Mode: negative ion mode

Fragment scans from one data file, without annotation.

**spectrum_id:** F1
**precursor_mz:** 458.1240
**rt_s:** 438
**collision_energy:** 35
m/z (Th)	RelativeIntensity
356.183	10
364.096	3
378.113	5
381.076	5
404.092	63
405.094	12
411.109	22
412.117	100
413.120	14
422.102	69
423.104	12
440.112	12
//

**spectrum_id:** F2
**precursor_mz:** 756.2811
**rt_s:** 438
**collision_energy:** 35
m/z (Th)	RelativeIntensity
340.079	3
397.184	6
609.227	24
610.230	4
627.237	11
738.269	100
739.259	20
740.255	4
//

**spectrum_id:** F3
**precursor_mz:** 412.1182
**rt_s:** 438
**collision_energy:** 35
m/z (Th)	RelativeIntensity
224.001	4
239.013	6
241.028	35
259.039	19
284.070	13
307.075	4
310.049	12
325.085	3
328.060	3
351.065	100
352.068	16
358.890	4
368.128	7
381.099	12
382.103	8
392.092	4
394.107	18
//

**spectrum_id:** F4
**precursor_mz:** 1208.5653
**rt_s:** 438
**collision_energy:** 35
m/z (Th)	RelativeIntensity
1008.441	5
1017.484	5
1087.490	5
1116.516	13
1117.519	6
1120.513	15
1121.515	8
1122.517	6
1123.522	4
1131.521	6
1134.526	4
1134.534	4
1135.532	7
1146.528	24
1147.526	12
1160.542	14
1161.548	5
1164.539	100
1165.541	39
1166.547	10
1167.543	5
1178.554	34
1179.556	10
1190.557	16
1191.548	10
//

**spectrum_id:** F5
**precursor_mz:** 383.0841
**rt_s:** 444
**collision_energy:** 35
m/z (Th)	RelativeIntensity
315.096	100
316.099	10
337.078	8
347.033	9
//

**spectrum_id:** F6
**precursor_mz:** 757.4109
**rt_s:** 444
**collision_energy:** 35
m/z (Th)	RelativeIntensity
369.214	7
739.398	100
740.401	24
//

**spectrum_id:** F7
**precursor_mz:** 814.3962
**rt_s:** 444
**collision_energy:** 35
m/z (Th)	RelativeIntensity
669.321	5
695.336	13
708.326	7
713.347	20
714.349	4
726.342	24
727.345	6
752.355	17
770.368	100
771.371	22
796.385	33
797.385	4
//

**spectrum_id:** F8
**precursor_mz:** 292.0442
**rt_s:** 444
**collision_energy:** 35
m/z (Th)	RelativeIntensity
224.056	100
225.060	7
246.038	13
247.894	8
//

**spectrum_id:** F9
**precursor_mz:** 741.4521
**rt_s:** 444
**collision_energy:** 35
m/z (Th)	RelativeIntensity
297.146	36
339.204	13
340.188	3
357.215	47
358.218	5
382.246	14
383.229	4
400.257	50
401.261	5
467.251	23
468.255	3
469.277	3
510.293	40
511.298	6
552.352	9
553.335	49
554.339	9
570.362	100
571.365	18
596.377	4
613.404	22
614.406	5
639.382	4
680.398	63
681.401	15
723.440	29
724.443	8
741.451	6
//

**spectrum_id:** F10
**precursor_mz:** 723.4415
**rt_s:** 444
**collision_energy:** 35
m/z (Th)	RelativeIntensity
297.146	43
339.204	15
357.215	68
358.218	5
364.236	24
365.220	6
382.246	42
467.252	22
492.283	38
534.342	13
535.324	61
536.327	11
552.351	100
553.355	17
595.394	32
662.387	64
663.391	16
705.431	45
706.435	10
723.441	9
//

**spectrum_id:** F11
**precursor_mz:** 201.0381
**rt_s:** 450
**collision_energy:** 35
m/z (Th)	RelativeIntensity
89.024	100
110.970	5
172.886	3
//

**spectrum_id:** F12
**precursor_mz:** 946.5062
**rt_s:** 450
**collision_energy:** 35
m/z (Th)	RelativeIntensity
462.247	4
667.365	21
668.368	7
684.391	8
781.407	15
782.410	6
874.477	5
874.978	6
922.494	8
922.987	42
923.488	38
923.988	17
928.987	6
929.486	5
931.499	100
932.000	95
932.501	39
933.001	6
//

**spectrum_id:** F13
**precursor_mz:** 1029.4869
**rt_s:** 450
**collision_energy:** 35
m/z (Th)	RelativeIntensity
914.458	3
993.464	4
994.447	32
995.450	9
1011.473	100
1012.473	24
//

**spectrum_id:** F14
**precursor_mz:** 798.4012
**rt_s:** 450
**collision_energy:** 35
m/z (Th)	RelativeIntensity
524.283	3
568.309	5
579.252	7
623.278	5
635.315	3
674.325	4
679.341	10
692.336	31
693.339	9
706.351	4
710.346	5
718.352	14
719.355	3
724.363	4
736.362	99
737.365	25
754.373	100
755.376	24
762.378	4
768.389	13
769.391	3
780.389	54
781.391	12
//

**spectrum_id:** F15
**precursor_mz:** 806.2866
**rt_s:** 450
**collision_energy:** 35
m/z (Th)	RelativeIntensity
634.299	3
678.288	6
698.297	18
699.300	5
715.263	8
742.286	100
743.289	23
791.261	8
//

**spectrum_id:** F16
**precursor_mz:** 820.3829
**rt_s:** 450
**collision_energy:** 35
m/z (Th)	RelativeIntensity
520.238	4
564.264	4
627.288	3
639.286	6
657.297	4
683.312	5
684.308	13
701.323	3
714.318	5
728.334	3
732.328	7
746.345	8
758.345	9
776.355	100
777.357	21
790.371	19
791.374	4
802.371	10
//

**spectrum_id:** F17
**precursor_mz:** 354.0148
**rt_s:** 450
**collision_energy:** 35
m/z (Th)	RelativeIntensity
308.009	100
309.012	9
//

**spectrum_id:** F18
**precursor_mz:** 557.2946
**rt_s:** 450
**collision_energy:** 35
m/z (Th)	RelativeIntensity
422.240	6
434.240	6
465.282	4
470.261	36
471.265	6
489.080	4
489.829	3
497.271	10
526.342	5
527.283	100
528.286	22
539.284	11
//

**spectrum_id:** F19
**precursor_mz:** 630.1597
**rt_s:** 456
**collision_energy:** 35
m/z (Th)	RelativeIntensity
562.171	100
563.174	12
//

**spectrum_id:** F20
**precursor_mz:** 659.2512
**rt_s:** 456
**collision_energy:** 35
m/z (Th)	RelativeIntensity
568.228	9
595.251	100
596.254	16
644.226	7
//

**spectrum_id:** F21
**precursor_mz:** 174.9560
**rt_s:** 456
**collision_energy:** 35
m/z (Th)	RelativeIntensity
146.961	100
//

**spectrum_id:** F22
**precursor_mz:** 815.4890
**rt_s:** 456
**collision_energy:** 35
m/z (Th)	RelativeIntensity
297.146	26
339.204	10
357.215	35
358.219	3
456.283	13
467.251	18
474.293	59
475.297	7
566.319	4
584.330	40
585.333	7
626.388	10
627.372	67
628.375	11
644.398	100
645.402	17
669.430	5
687.440	20
688.444	4
741.451	7
754.435	57
755.437	12
797.477	56
798.480	14
815.487	4
//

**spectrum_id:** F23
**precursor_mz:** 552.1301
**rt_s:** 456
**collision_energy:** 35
m/z (Th)	RelativeIntensity
193.007	9
210.010	5
344.071	8
358.086	7
386.042	100
387.045	13
462.866	9
463.806	6
506.837	3
506.896	32
519.095	5
534.118	41
535.120	7
//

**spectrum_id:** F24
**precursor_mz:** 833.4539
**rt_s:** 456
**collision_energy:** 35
m/z (Th)	RelativeIntensity
358.199	11
797.477	100
798.481	27
//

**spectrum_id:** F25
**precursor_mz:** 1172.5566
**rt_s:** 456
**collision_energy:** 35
m/z (Th)	RelativeIntensity
711.341	8
729.353	9
753.354	5
810.374	99
811.375	16
822.377	20
840.384	100
841.386	14
1025.495	6
1083.504	11
1124.530	32
1142.543	71
1143.542	17
1154.541	44
1155.544	6
//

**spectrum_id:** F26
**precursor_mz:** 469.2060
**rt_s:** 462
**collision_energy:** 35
m/z (Th)	RelativeIntensity
209.094	10
222.125	6
240.136	55
241.139	5
337.152	31
354.178	100
355.182	13
451.194	54
452.174	9
//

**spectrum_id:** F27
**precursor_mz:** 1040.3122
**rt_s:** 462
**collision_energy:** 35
m/z (Th)	RelativeIntensity
942.342	100
943.345	26
1022.214	5
//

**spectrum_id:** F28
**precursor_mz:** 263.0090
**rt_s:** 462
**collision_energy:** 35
m/z (Th)	RelativeIntensity
166.898	4
172.940	4
172.977	42
190.987	24
208.882	6
214.987	8
217.003	46
218.869	4
218.919	4
232.998	10
235.013	100
236.016	5
//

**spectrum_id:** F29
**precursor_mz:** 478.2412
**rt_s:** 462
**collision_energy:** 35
m/z (Th)	RelativeIntensity
340.188	100
341.191	13
358.198	6
388.844	7
406.847	3
432.235	22
//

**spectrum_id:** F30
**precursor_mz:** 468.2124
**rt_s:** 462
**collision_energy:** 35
m/z (Th)	RelativeIntensity
340.188	99
341.191	11
354.178	4
358.198	100
359.202	11
378.887	5
//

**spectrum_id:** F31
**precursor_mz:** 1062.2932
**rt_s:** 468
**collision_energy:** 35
m/z (Th)	RelativeIntensity
778.057	4
942.343	15
943.346	4
946.315	3
964.325	100
965.328	26
1024.254	3
//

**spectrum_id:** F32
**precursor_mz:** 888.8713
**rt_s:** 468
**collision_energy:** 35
m/z (Th)	RelativeIntensity
747.319	32
747.820	29
748.321	10
756.325	48
756.826	38
757.327	12
764.838	5
765.332	12
765.833	8
773.841	6
774.345	5
804.832	32
805.334	26
805.835	9
813.838	49
814.339	37
814.840	9
822.351	7
822.851	6
831.356	7
831.858	3
861.854	16
862.353	16
862.854	4
870.859	100
871.359	74
871.860	24
879.865	4
//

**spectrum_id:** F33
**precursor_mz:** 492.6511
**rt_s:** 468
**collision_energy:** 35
m/z (Th)	RelativeIntensity
265.131	23
283.141	96
284.144	10
336.081	11
354.092	3
358.063	11
376.074	90
377.077	11
380.157	27
397.184	100
398.187	18
470.668	5
473.090	39
474.093	4
483.149	58
484.140	32
//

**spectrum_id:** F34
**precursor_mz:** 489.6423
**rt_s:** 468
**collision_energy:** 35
m/z (Th)	RelativeIntensity
265.131	12
283.141	63
284.144	8
352.046	13
370.057	100
371.060	11
380.157	27
397.184	36
398.187	4
450.046	5
467.073	16
481.135	33
//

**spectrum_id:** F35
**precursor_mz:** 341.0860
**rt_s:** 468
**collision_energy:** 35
m/z (Th)	RelativeIntensity
113.024	15
133.014	8
153.017	6
154.996	100
155.999	3
163.113	3
164.116	3
165.053	18
193.035	26
197.007	7
207.064	10
215.017	9
219.064	19
223.059	12
235.059	7
252.829	5
265.069	4
272.929	9
272.954	3
273.029	7
279.085	15
281.064	13
294.903	3
296.846	6
297.095	4
312.913	12
323.075	19
323.855	8
//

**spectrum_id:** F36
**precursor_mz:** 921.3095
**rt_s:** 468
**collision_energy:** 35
m/z (Th)	RelativeIntensity
875.301	100
876.304	20
//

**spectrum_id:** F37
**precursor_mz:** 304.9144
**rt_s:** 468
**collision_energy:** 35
m/z (Th)	RelativeIntensity
146.961	6
174.956	100
276.919	5
//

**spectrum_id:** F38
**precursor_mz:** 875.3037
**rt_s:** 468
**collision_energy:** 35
m/z (Th)	RelativeIntensity
312.070	6
330.080	100
331.083	4
402.102	5
444.112	11
470.151	13
492.133	33
552.154	4
753.323	5
//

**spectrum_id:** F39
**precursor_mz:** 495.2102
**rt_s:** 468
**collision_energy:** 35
m/z (Th)	RelativeIntensity
427.858	5
460.172	85
461.175	16
466.266	5
477.198	100
478.205	12
//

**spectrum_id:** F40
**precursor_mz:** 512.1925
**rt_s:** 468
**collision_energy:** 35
m/z (Th)	RelativeIntensity
432.235	100
433.238	16
//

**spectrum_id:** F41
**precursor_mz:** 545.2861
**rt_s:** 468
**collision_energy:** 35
m/z (Th)	RelativeIntensity
509.309	100
510.312	18
//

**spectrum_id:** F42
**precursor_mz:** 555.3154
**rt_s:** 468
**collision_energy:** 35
m/z (Th)	RelativeIntensity
509.309	100
510.312	18
//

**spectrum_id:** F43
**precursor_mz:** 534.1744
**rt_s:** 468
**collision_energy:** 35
m/z (Th)	RelativeIntensity
454.217	100
455.220	15
//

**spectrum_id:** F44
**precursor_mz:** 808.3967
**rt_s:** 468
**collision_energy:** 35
m/z (Th)	RelativeIntensity
267.121	3
298.141	10
411.224	3
540.265	4
566.268	3
677.300	11
694.352	21
695.355	4
773.358	9
774.342	33
775.343	6
790.384	62
791.370	100
792.371	22
//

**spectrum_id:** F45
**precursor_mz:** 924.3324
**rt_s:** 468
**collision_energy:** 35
m/z (Th)	RelativeIntensity
283.141	6
296.088	6
314.099	7
397.183	18
411.116	4
412.099	11
429.126	29
494.199	23
508.131	20
526.142	99
527.146	11
543.168	7
544.153	5
591.215	10
609.226	8
720.258	35
795.290	3
849.303	13
850.299	4
888.313	5
889.301	4
906.321	100
907.318	46
908.309	3
//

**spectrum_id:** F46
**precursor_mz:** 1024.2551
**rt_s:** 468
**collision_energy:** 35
m/z (Th)	RelativeIntensity
493.024	5
511.038	17
608.052	8
625.079	10
626.065	11
643.090	43
644.092	7
678.106	4
704.086	5
705.069	24
722.096	43
723.080	76
724.086	10
740.106	100
741.109	15
795.184	4
820.177	7
892.200	9
942.341	9
964.325	6
986.306	4
988.235	7
989.239	10
1004.254	5
1006.244	48
1007.248	42
1008.292	26
1009.288	12
//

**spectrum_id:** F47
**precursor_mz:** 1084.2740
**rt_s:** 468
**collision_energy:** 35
m/z (Th)	RelativeIntensity
946.315	11
947.315	4
964.325	76
965.328	26
986.307	100
987.310	32
988.285	6
995.256	9
1039.220	4
1046.239	8
1047.240	3
1048.243	4
1067.260	3
//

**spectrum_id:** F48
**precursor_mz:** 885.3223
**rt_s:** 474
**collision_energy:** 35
m/z (Th)	RelativeIntensity
469.121	6
609.226	10
738.269	8
756.279	9
867.311	100
868.309	33
//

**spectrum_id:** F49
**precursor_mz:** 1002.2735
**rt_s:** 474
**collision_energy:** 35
m/z (Th)	RelativeIntensity
374.028	5
392.039	11
471.045	5
489.056	11
568.061	3
586.073	7
603.097	10
604.082	6
621.108	21
669.157	7
676.186	4
682.103	3
700.113	22
701.100	9
718.124	37
719.127	4
773.202	5
798.196	5
887.246	6
905.256	10
966.250	4
967.237	4
984.261	100
985.256	37
//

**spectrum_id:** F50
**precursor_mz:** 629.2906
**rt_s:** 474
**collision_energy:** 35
m/z (Th)	RelativeIntensity
569.760	4
576.767	4
584.766	3
599.279	14
599.780	6
605.279	8
605.779	5
614.284	100
614.785	54
615.287	14
620.283	19
620.785	10
//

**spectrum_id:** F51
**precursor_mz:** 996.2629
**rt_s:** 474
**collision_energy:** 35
m/z (Th)	RelativeIntensity
350.008	9
465.034	4
483.045	10
562.051	8
579.077	4
580.061	22
581.064	3
597.088	15
615.098	14
663.146	10
677.078	7
694.104	6
712.114	6
792.188	5
934.258	3
951.264	4
952.267	10
960.240	18
961.229	16
977.246	5
978.251	100
979.247	34
//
